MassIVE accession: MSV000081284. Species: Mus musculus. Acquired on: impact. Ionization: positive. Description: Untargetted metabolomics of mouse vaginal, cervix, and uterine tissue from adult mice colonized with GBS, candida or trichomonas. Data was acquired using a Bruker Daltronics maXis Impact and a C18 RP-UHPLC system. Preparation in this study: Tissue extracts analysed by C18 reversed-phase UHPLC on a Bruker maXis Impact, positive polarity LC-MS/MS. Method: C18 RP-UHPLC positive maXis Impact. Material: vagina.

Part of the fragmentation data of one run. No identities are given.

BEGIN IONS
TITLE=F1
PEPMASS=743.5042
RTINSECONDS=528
90.977 4
184.075 23
200.950 6
216.920 4
226.953 12
558.479 10
601.512 5
682.487 7
740.461 4
743.506 100
END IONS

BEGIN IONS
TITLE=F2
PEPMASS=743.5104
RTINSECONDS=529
129.987 4
146.981 4
158.966 6
184.074 32
200.954 7
216.926 4
265.960 7
336.934 4
558.482 7
605.538 4
682.480 7
683.479 4
741.548 5
743.504 100
END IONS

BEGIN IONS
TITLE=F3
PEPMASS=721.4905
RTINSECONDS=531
184.074 100
185.080 8
226.956 8
252.877 5
320.862 7
466.351 5
674.438 5
686.467 4
721.488 79
END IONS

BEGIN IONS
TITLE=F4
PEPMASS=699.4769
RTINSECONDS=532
90.974 7
158.965 12
184.075 27
226.951 37
311.299 5
674.440 5
699.479 100
END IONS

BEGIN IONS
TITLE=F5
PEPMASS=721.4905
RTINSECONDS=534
158.965 6
184.048 5
184.073 90
185.078 10
226.953 10
252.879 7
320.862 7
686.452 6
686.957 8
718.804 5
721.490 100
END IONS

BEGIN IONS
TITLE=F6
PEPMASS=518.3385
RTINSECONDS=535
90.974 6
145.104 6
157.099 7
159.115 5
287.183 6
516.321 24
518.338 100
END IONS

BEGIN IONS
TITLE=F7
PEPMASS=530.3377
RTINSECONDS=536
527.389 33
528.322 26
528.393 15
530.338 100
END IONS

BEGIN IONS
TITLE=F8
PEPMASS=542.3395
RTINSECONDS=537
539.320 14
540.325 25
540.537 5
542.337 100
END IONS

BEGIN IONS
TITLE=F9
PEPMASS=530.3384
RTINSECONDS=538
184.889 7
329.236 4
527.392 57
528.324 20
528.397 26
530.337 100
END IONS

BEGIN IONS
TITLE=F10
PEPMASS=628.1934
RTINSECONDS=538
73.048 14
223.063 67
224.065 25
225.041 19
281.048 14
285.008 44
299.064 44
300.065 23
355.070 100
356.072 43
357.068 26
359.028 24
371.096 27
625.031 17
END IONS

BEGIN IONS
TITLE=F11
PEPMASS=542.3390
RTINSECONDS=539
184.888 10
539.317 41
540.323 49
542.338 100
END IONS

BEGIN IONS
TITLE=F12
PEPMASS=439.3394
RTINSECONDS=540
184.888 4
437.191 11
439.336 100
END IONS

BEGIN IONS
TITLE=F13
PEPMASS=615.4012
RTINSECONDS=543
101.071 11
126.055 7
204.089 5
216.922 5
264.268 16
557.156 6
557.364 5
558.000 5
571.377 5
612.396 6
613.425 7
615.405 100
END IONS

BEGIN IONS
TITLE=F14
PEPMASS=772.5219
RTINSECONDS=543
184.074 100
185.077 7
226.951 28
362.923 8
756.555 15
757.540 5
769.465 9
770.482 6
772.517 62
END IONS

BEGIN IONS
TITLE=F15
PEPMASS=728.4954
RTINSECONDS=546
184.072 15
226.949 4
252.877 5
264.271 3
320.861 4
388.855 4
456.832 3
728.497 100
END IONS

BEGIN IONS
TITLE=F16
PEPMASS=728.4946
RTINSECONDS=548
184.072 8
185.075 1
226.954 1
252.877 2
320.858 2
389.247 1
621.421 1
726.474 1
728.497 100
END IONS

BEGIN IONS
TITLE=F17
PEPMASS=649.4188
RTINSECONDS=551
184.074 15
184.888 6
226.949 15
649.426 100
END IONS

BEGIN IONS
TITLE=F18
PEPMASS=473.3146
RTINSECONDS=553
184.887 11
229.100 5
249.067 23
305.130 50
306.132 10
361.192 100
362.194 28
363.201 5
417.255 27
418.248 8
473.316 5
END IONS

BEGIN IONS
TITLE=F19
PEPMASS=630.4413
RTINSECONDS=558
104.106 34
146.982 21
158.964 9
226.950 24
425.394 13
571.370 100
572.371 34
573.379 10
605.400 6
630.440 36
END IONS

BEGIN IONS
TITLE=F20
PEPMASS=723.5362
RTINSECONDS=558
86.095 10
146.982 28
158.962 12
184.073 61
226.948 18
540.471 100
541.477 60
544.468 17
664.461 70
665.461 40
668.462 20
698.133 11
698.792 14
723.539 61
END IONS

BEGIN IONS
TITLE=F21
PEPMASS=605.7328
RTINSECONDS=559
104.106 23
184.072 100
590.446 5
605.732 21
END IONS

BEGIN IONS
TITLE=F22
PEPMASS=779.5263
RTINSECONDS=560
158.964 9
184.045 5
184.072 59
216.920 5
226.954 10
352.820 6
571.370 7
623.488 6
776.180 10
776.499 24
776.843 16
777.176 10
777.567 8
779.528 100
END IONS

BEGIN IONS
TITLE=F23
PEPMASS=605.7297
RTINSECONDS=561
104.107 25
125.001 6
184.073 100
200.955 5
258.108 5
425.398 5
590.456 6
605.732 21
END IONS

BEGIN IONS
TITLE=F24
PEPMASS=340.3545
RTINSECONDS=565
88.075 18
184.074 3
184.890 4
340.355 100
END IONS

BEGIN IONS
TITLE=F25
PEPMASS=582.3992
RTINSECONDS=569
158.962 12
184.889 16
226.949 13
242.847 8
252.875 11
264.925 5
311.841 5
312.826 5
558.010 7
582.399 100
END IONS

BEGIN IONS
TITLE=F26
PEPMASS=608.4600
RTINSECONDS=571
86.095 4
104.107 27
129.987 5
184.072 100
185.076 6
200.950 12
258.108 7
425.396 5
590.453 5
608.460 41
END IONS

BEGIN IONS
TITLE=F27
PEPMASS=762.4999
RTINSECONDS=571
164.006 4
184.071 6
216.921 5
219.209 5
226.949 14
237.221 7
311.257 4
354.274 5
385.271 5
621.482 100
622.485 43
623.486 12
END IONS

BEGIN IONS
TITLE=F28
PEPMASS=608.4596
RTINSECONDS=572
104.106 22
184.072 100
185.075 6
200.949 8
425.395 5
590.447 7
608.463 29
END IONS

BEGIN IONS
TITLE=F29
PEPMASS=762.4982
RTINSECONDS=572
95.084 6
107.085 6
121.101 5
158.962 12
184.071 12
216.918 10
226.950 23
280.262 5
311.248 4
385.271 5
621.481 100
622.486 47
623.493 13
624.498 5
END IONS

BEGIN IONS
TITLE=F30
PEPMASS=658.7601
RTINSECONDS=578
90.976 9
158.962 14
184.887 13
216.919 17
226.951 17
252.873 30
320.861 27
388.847 21
521.452 13
597.384 13
656.480 8
658.761 100
END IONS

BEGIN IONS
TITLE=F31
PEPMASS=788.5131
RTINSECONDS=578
123.117 4
131.085 6
133.100 5
184.072 4
226.949 11
263.235 4
337.270 5
354.274 5
361.271 7
605.544 5
647.496 100
648.499 58
649.504 13
786.531 79
END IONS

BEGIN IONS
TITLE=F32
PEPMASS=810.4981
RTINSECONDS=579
120.964 27
158.964 14
164.007 67
184.072 15
207.995 16
226.948 18
647.498 25
648.498 14
669.477 100
670.483 43
671.494 13
767.452 41
768.460 20
810.494 83
END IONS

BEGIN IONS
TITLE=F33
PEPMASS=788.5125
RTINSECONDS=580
95.085 7
119.084 6
133.099 4
203.177 4
226.949 10
337.268 7
354.275 5
361.272 10
605.537 4
647.495 100
648.498 54
649.505 13
786.530 46
END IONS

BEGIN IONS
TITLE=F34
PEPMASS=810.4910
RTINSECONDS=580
120.965 35
164.006 80
184.071 13
207.996 15
226.948 20
265.959 17
647.490 27
648.492 18
669.477 90
670.480 51
671.488 18
767.453 61
768.459 21
810.493 100
END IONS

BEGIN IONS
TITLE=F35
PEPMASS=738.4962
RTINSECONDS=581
95.083 4
158.963 6
203.176 6
226.948 14
237.217 4
265.961 8
311.255 28
312.255 11
330.273 5
361.271 6
597.479 100
598.485 42
599.483 12
736.807 25
END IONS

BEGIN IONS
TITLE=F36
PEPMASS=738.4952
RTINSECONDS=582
91.054 5
105.068 5
135.116 6
158.963 7
203.177 7
226.949 17
269.224 6
311.254 24
312.260 6
361.268 5
597.479 100
598.484 48
599.488 9
736.810 23
END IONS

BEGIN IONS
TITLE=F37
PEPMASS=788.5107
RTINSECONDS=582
93.070 4
105.070 4
119.083 5
226.951 11
337.275 5
354.273 4
361.268 11
362.272 5
605.547 5
647.496 100
648.497 59
649.498 10
785.487 4
786.528 24
END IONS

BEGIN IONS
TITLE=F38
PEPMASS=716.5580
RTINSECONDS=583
226.946 7
252.266 25
253.269 6
264.266 100
265.267 24
272.255 6
282.277 10
506.489 11
518.488 26
519.486 7
520.508 5
536.495 16
537.502 7
698.553 9
END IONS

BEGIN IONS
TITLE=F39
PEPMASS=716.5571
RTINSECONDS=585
158.963 11
184.071 11
226.948 14
252.266 25
253.269 7
264.265 100
265.269 14
282.277 12
506.489 7
518.487 28
519.490 8
536.495 18
692.789 11
698.547 9
END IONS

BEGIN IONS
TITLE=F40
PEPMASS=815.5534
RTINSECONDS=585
158.964 3
164.008 5
175.128 3
184.071 10
207.995 6
226.947 15
362.920 3
671.480 4
673.505 7
811.494 3
812.490 4
812.533 4
813.509 3
815.551 100
END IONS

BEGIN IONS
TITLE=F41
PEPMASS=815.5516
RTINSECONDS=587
158.966 2
164.006 3
184.073 6
200.949 2
207.997 4
226.949 10
243.939 3
265.960 2
671.484 2
673.509 11
674.512 3
737.497 2
812.498 3
815.552 100
END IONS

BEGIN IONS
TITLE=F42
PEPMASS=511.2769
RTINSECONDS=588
90.975 7
142.937 100
158.961 12
160.947 8
184.890 11
END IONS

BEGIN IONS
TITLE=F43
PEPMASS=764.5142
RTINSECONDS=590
119.086 5
158.963 5
164.009 4
184.071 6
203.176 7
226.949 13
263.232 5
330.275 5
337.270 28
338.272 6
621.471 4
623.495 100
624.500 38
625.501 10
END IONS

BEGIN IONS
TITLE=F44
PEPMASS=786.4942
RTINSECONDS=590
120.965 27
164.007 85
164.921 14
226.948 27
232.903 20
337.270 13
623.495 24
645.480 82
646.480 36
647.494 43
648.500 21
743.453 49
744.454 23
786.492 100
END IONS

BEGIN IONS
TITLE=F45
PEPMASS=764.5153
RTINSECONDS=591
91.053 4
95.082 5
123.116 6
184.073 6
203.176 6
226.950 18
263.232 6
330.273 7
337.268 31
338.272 11
623.494 100
624.500 43
625.506 11
END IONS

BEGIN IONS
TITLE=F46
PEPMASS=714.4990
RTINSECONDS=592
95.084 5
164.008 6
164.920 11
226.947 8
232.906 14
237.219 9
263.233 8
528.466 8
573.481 100
574.484 44
575.486 10
652.462 5
692.785 7
693.125 5
END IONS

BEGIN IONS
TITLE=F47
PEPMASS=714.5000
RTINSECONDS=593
109.101 5
164.007 6
164.918 15
226.949 7
232.906 6
263.234 9
306.275 7
528.466 7
573.413 8
573.479 100
574.482 48
575.484 6
652.456 6
692.787 8
END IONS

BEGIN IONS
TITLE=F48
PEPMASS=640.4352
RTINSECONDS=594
129.983 4
145.101 5
158.964 5
226.948 9
283.261 4
615.076 4
640.438 100
END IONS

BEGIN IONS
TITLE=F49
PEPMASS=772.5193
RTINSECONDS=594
90.976 6
158.963 11
184.070 5
226.949 65
294.935 7
362.924 17
385.268 100
386.271 25
388.256 19
389.264 5
430.908 9
631.502 10
769.488 5
770.834 15
END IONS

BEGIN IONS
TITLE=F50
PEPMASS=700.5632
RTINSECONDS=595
119.084 6
158.962 5
184.071 15
226.950 33
252.267 9
264.265 100
265.269 19
282.276 15
502.490 5
520.500 17
521.508 8
682.552 8
END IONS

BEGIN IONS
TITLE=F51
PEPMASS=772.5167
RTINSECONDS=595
90.976 7
95.085 7
131.086 6
158.963 15
184.072 8
226.949 69
294.935 6
362.921 11
385.269 100
386.272 30
388.254 18
430.908 7
631.503 7
770.836 9
END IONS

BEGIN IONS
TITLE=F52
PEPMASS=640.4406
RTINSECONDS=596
90.974 5
129.986 9
145.098 10
164.921 10
200.948 9
216.918 6
226.950 11
252.876 5
265.962 7
640.437 100
END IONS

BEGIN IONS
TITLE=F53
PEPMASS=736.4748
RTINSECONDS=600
90.975 13
120.965 35
158.963 32
164.007 45
226.948 100
573.478 27
595.462 36
596.462 15
597.475 26
599.497 22
693.433 22
694.430 12
712.469 16
736.477 62
END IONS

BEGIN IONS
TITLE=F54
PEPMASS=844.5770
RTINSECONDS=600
158.961 6
200.947 3
226.950 9
265.961 7
820.202 3
844.570 100
END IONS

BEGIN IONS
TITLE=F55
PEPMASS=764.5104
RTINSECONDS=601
120.966 16
158.963 20
164.006 66
216.922 21
218.919 15
226.949 61
337.269 24
599.497 26
621.476 36
622.479 20
623.495 100
624.500 49
719.452 23
762.492 35
END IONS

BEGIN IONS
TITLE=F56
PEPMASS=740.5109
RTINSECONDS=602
158.964 6
164.007 14
226.948 24
263.232 14
265.959 15
306.275 9
596.466 11
597.476 13
599.496 100
600.498 41
601.502 11
694.439 6
737.488 12
738.488 6
END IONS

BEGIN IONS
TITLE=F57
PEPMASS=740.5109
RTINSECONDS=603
109.098 5
123.116 7
164.005 7
226.947 16
263.234 12
265.959 12
306.273 9
337.271 8
597.478 6
599.496 100
600.499 46
601.502 13
682.474 6
737.482 10
END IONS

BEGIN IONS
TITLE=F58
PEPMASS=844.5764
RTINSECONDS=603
90.974 3
129.986 4
158.961 6
200.953 4
216.923 8
226.949 22
265.958 17
294.935 5
737.488 6
784.463 5
844.572 100
END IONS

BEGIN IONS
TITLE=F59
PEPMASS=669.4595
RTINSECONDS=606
90.975 6
158.962 24
226.949 52
265.960 10
362.926 4
667.390 3
669.460 100
END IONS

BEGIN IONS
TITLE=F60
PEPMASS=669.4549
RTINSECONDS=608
90.976 14
129.984 8
158.962 29
226.949 95
227.954 5
265.951 5
669.459 100
END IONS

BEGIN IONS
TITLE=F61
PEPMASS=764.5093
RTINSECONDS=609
120.965 10
164.006 36
216.919 9
226.949 31
599.493 12
621.476 13
622.481 10
623.496 100
624.500 53
625.505 12
760.829 12
761.169 24
761.500 14
762.487 22
END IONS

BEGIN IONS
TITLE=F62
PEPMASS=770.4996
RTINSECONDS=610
90.978 15
158.962 15
164.006 31
226.948 100
265.960 12
362.922 20
385.271 11
463.214 9
607.501 10
629.484 15
727.458 42
728.467 9
746.161 10
770.498 44
END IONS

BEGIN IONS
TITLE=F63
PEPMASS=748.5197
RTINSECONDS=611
95.083 8
119.083 7
133.098 13
184.069 10
203.178 13
226.949 9
269.224 7
361.269 100
362.276 15
388.256 17
607.497 9
746.158 22
746.493 32
746.823 25
END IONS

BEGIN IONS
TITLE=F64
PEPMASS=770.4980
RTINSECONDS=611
120.967 16
158.963 20
164.007 54
226.949 100
265.963 14
362.926 34
430.916 12
607.501 18
629.479 25
630.489 11
727.450 46
728.468 16
746.152 12
770.498 58
END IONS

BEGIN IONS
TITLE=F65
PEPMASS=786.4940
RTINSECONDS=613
120.965 35
164.006 86
226.949 26
415.217 14
623.493 50
624.503 20
645.476 100
646.478 39
649.514 13
663.489 12
743.454 61
744.461 31
784.480 23
786.493 88
END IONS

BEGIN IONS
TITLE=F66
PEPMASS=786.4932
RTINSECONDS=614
120.965 38
164.006 72
226.952 19
487.216 9
623.494 36
624.495 18
645.478 100
646.481 45
647.487 16
649.517 15
743.451 54
744.452 31
784.472 20
786.495 79
END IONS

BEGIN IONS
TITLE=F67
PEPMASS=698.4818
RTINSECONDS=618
90.975 8
129.986 9
158.963 28
184.074 5
218.915 5
226.949 71
362.921 9
698.479 100
END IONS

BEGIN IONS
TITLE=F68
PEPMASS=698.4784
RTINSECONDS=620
90.975 4
119.084 3
158.962 17
184.072 5
216.921 5
218.916 4
226.949 57
265.963 7
362.923 8
696.789 4
698.479 100
END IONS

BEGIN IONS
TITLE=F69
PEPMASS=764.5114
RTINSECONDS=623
158.962 5
164.010 7
226.951 15
239.236 7
313.273 5
354.278 5
385.269 5
623.495 100
624.498 54
625.510 13
END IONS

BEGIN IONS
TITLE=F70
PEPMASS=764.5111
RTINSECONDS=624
131.083 4
158.963 5
226.949 16
265.961 4
282.274 4
313.272 8
623.495 100
624.498 45
625.504 10
END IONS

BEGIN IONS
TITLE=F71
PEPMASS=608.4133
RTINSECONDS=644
90.974 4
129.986 16
158.965 7
184.069 2
197.975 5
200.952 7
216.921 2
226.949 14
265.962 15
538.324 2
608.414 100
END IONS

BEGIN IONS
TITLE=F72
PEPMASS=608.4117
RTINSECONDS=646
90.978 8
129.987 34
158.963 21
197.974 8
200.951 14
226.949 16
265.962 25
336.921 3
605.406 4
606.420 3
608.414 100
END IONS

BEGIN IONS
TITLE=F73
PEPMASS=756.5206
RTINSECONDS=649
90.977 5
129.987 10
158.964 16
164.014 5
184.074 14
216.922 18
218.917 8
226.949 36
265.961 7
352.899 7
420.876 6
756.518 100
END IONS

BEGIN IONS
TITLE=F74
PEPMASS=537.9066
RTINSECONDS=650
90.975 7
129.987 46
158.964 22
197.973 17
200.953 7
226.947 14
252.264 14
253.270 5
264.266 100
265.269 17
265.959 35
282.275 18
520.509 5
536.332 26
END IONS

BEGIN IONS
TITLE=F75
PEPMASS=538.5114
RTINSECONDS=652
129.985 14
158.962 5
200.951 5
226.950 5
252.267 11
264.266 100
265.270 17
265.959 8
282.277 17
520.502 4
536.331 7
END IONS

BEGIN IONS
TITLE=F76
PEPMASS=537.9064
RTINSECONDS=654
90.977 4
129.986 16
158.965 4
197.973 5
226.949 4
252.266 9
264.267 100
265.268 18
265.961 11
282.277 19
536.333 8
END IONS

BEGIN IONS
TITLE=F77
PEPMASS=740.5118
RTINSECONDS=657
119.083 7
129.986 13
158.961 15
197.972 7
203.177 12
226.948 67
265.959 60
313.272 37
314.273 7
333.949 8
362.926 7
599.496 100
600.502 43
601.505 10
END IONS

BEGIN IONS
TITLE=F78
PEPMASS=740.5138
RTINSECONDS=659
129.987 18
158.965 10
200.951 7
203.180 11
226.950 55
239.235 6
265.961 46
313.273 37
314.275 13
362.921 9
401.935 7
599.494 100
600.500 36
601.499 10
END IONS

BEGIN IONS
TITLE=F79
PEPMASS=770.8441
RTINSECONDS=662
90.976 4
158.963 17
164.006 7
226.949 100
227.962 4
265.961 12
294.936 6
362.925 28
430.911 10
626.517 7
629.482 10
727.459 16
728.473 6
768.493 5
END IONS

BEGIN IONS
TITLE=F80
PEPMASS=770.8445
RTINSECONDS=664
120.965 5
158.963 14
164.007 10
226.950 100
227.954 7
265.960 10
294.932 9
362.924 19
430.908 10
487.212 5
626.517 6
629.483 8
727.460 16
728.467 8
END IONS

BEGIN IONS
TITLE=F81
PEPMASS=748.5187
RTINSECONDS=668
90.974 8
107.085 7
135.112 6
200.949 9
216.919 7
226.952 14
279.266 18
364.258 22
385.271 100
386.275 27
745.492 12
745.840 17
746.160 7
746.825 6
END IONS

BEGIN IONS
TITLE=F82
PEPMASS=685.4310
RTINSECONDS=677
158.962 6
200.951 2
226.949 5
243.941 3
265.960 3
362.922 2
667.442 3
667.794 2
682.127 5
682.455 6
682.808 3
685.428 100
END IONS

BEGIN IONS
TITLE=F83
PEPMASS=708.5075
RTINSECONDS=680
158.963 14
226.951 8
265.962 17
495.262 58
496.266 24
551.324 88
552.325 28
607.310 12
607.385 100
608.391 39
639.491 8
663.448 86
664.449 37
665.462 7
END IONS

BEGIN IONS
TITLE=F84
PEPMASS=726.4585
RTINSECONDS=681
685.430 100
686.434 47
687.437 10
END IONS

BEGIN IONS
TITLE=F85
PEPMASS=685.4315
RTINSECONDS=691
90.977 6
129.987 4
158.962 3
216.918 4
226.949 17
265.958 5
615.430 4
615.491 31
616.486 5
683.437 4
685.433 100
END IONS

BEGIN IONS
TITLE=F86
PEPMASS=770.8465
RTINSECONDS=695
90.977 7
158.964 19
226.950 100
265.961 10
294.938 10
362.922 18
430.908 13
498.899 5
626.526 5
629.492 4
727.463 11
728.471 5
END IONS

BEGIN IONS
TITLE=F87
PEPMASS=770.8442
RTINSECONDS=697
90.977 5
120.965 5
158.964 15
164.008 6
226.951 100
227.953 5
265.959 8
294.940 5
362.925 21
430.911 13
487.218 5
727.475 7
END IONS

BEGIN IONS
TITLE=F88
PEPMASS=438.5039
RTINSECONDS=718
129.988 8
438.502 100
END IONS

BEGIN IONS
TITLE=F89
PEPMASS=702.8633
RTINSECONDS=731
90.977 6
158.965 21
184.073 5
226.952 100
294.939 7
362.926 15
430.912 8
END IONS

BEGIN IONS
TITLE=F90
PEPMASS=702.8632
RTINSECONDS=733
90.977 9
158.965 33
184.074 19
226.951 100
294.938 4
362.927 17
END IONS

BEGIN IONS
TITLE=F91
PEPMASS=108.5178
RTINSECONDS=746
72.938 40
81.938 7
87.005 34
90.949 46
96.009 25
97.952 11
99.948 100
100.945 12
105.015 8
END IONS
